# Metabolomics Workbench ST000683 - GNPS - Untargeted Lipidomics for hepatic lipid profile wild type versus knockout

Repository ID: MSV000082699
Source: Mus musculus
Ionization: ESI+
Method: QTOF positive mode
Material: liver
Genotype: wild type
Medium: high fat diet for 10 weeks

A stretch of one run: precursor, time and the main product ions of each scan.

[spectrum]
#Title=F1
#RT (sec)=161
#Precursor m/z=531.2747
peak,m/z,интенсивность
1,119.0859,0.42
2,133.0644,0.09
3,135.0807,0.01
4,235.1478,0.03
5,237.1619,0.01
6,243.1001,0.02
7,261.1142,0.01
8,263.1283,0.08
9,277.1058,0.01
10,279.1270,0.01
11,307.1170,0.05
12,397.1999,0.11
13,411.1802,0.08
14,529.5849,0.01
15,531.2734,1.00

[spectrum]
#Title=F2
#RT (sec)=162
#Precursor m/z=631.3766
peak,m/z,интенсивность
1,100.1173,0.04
2,101.1078,0.15
3,119.0818,0.03
4,119.0905,0.01
5,120.0873,0.03
6,301.1445,0.24
7,353.2128,0.02
8,353.2480,0.21
9,398.1868,0.02
10,529.2205,0.01
11,532.2696,0.13
12,532.2921,0.10
13,546.3481,0.05
14,548.3241,0.02
15,559.1446,0.04
16,569.2740,0.03
17,603.1682,0.05
18,614.1820,0.03
19,631.3831,1.00

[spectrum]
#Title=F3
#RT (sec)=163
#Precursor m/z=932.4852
peak,m/z,интенсивность
1,581.2394,0.13
2,637.3051,1.00
3,654.3309,0.35
4,932.4811,0.07

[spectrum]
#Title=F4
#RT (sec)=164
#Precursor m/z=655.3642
peak,m/z,интенсивность
1,525.1753,0.03
2,526.1822,0.08
3,581.2408,0.07
4,582.2463,0.36
5,637.3054,0.02
6,638.3087,1.00

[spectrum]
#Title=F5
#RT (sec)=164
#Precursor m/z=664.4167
peak,m/z,интенсивность
1,184.0738,0.14
2,228.1936,0.01
3,241.1739,0.01
4,241.1858,0.01
5,301.1410,0.01
6,386.2796,0.01
7,523.3860,0.01
8,523.4307,0.20
9,549.5066,0.01
10,604.1970,0.01
11,604.3227,0.01
12,606.3827,0.01
13,620.1652,0.01
14,647.3566,0.01
15,659.3066,0.01
16,664.4150,1.00

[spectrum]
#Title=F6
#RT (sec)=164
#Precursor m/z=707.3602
peak,m/z,интенсивность
1,71.0619,0.09
2,175.1155,0.02
3,177.1195,0.02
4,184.0756,0.17
5,185.0775,0.08
6,267.0012,0.02
7,429.2414,0.10
8,619.1664,0.02
9,647.1088,0.01
10,647.1501,0.08
11,647.1907,0.02
12,649.4375,0.01
13,654.1068,0.05
14,672.1085,0.09
15,672.4799,0.02
16,689.4636,0.05
17,707.3640,1.00

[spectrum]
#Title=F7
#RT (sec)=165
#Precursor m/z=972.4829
peak,m/z,интенсивность
1,335.1085,0.02
2,335.1255,0.05
3,336.1289,0.15
4,336.2010,0.03
5,442.3739,0.03
6,531.2764,0.04
7,554.2745,0.03
8,581.2300,0.12
9,615.1779,0.03
10,616.1750,1.00
11,617.1978,0.04
12,637.2821,0.18
13,637.3105,0.46
14,638.2986,0.14
15,638.3097,0.05
16,654.3339,0.09
17,654.3569,0.06
18,868.3476,0.03
19,910.3831,0.02
20,910.4202,0.10
21,912.5403,0.06
22,941.9698,0.02

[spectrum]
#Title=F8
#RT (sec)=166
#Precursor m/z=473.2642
peak,m/z,интенсивность
1,59.0634,0.12
2,88.1168,0.01
3,161.1321,0.01
4,293.2346,0.04
5,301.1354,0.01
6,301.1491,0.01
7,307.2267,0.01
8,315.2160,0.01
9,315.2348,0.01
10,331.2622,0.01
11,342.3737,0.02
12,353.2899,0.02
13,371.2863,0.01
14,390.2399,0.01
15,397.3131,0.01
16,413.2511,0.07
17,413.2722,0.02
18,413.3000,0.02
19,413.3400,0.03
20,413.3695,0.02
21,429.2594,0.02
22,437.2268,0.01
23,455.3303,0.01
24,456.3669,0.02
25,473.2648,1.00

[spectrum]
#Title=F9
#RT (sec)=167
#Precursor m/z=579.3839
peak,m/z,интенсивность
1,301.1400,1.00
2,570.9164,0.05

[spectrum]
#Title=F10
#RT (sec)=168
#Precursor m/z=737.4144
peak,m/z,интенсивность
1,101.1087,0.21
2,177.0321,0.03
3,179.0425,0.03
4,184.0716,0.05
5,306.0740,0.07
6,321.2168,0.05
7,379.2817,0.24
8,380.2832,0.08
9,381.2811,0.03
10,381.3027,0.05
11,429.3677,0.11
12,430.3790,0.26
13,455.2523,0.05
14,455.2731,0.02
15,459.3551,0.09
16,616.1737,0.12
17,617.1930,0.03
18,618.1522,0.07
19,619.1598,0.04
20,639.1535,0.03
21,677.2586,0.14
22,677.3682,0.03
23,677.4822,0.10
24,677.5069,0.14
25,679.4533,0.06
26,679.4902,0.05
27,728.4830,0.02
28,737.4079,1.00

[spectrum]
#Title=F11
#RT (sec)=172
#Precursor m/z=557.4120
peak,m/z,интенсивность
1,133.0855,0.06
2,159.0809,0.13
3,160.0809,0.07
4,175.0171,0.06
5,177.1090,0.06
6,223.0630,0.13
7,224.0617,0.09
8,225.0588,0.10
9,267.9992,0.12
10,268.9942,0.09
11,281.0519,0.06
12,283.0484,0.08
13,356.0664,0.21
14,356.0819,0.05
15,357.0633,0.21
16,358.0669,0.32
17,372.0986,0.31
18,373.0976,0.28
19,373.1191,0.07
20,374.0860,0.11
21,374.1053,0.32
22,484.1880,0.07
23,522.1533,0.13
24,540.1375,0.06
25,540.1660,0.08
26,540.2596,1.00
27,548.8953,0.11
28,557.4041,0.26

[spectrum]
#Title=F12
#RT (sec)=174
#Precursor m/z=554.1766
peak,m/z,интенсивность
1,207.0303,0.08
2,223.0619,0.24
3,266.9989,0.17
4,281.0500,0.21
5,297.0813,0.06
6,341.0149,0.04
7,355.0697,0.63
8,371.1018,1.00
9,429.0956,0.02
10,445.1253,0.04
11,519.1433,0.04
12,537.1512,0.11
13,537.4338,0.04
14,554.1772,0.26
